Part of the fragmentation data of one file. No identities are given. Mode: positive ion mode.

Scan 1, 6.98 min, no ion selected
184.100:100

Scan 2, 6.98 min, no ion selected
184.100:100

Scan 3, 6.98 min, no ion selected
346.300:100

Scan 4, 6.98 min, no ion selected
184.100:100

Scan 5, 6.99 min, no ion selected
184.100:100

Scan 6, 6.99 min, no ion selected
346.300:100

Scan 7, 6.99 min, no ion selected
184.100:100

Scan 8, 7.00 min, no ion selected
184.100:100

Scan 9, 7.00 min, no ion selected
346.300:100

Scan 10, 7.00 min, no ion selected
184.100:100

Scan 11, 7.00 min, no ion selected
184.100:100

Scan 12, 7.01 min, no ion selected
184.100:100

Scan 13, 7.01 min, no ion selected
184.100:100

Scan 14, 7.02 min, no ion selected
184.100:100

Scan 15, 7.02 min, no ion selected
184.100:100

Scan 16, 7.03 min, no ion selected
184.100:100

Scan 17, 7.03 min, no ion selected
184.100:100

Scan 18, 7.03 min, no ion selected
184.100:100

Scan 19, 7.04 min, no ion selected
184.100:100

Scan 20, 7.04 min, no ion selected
184.100:100

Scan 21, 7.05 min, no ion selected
184.100:100

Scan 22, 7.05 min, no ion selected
184.100:100

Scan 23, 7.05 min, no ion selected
184.100:100

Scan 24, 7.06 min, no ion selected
184.100:100

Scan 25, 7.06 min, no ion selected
184.100:100

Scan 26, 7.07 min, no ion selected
184.100:100

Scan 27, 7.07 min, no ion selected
184.100:100

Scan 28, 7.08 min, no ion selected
184.100:100

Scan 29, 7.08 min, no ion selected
184.100:100

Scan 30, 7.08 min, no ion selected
184.100:100

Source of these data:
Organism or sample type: Mus musculus
Acquired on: Agilent 6460 QQQ
Sample: extract: no heat step; material: liver metabolite extract with MED1 condensates; fraction: condensate; method: standard dilution 1 in 20; metabolite timing: added before incubation; treatment: MED1 low-complexity domain with 150 nM RNA
Data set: Biomolecular condensates create phospholipid-enriched microenvironments (Part 6)
Accession: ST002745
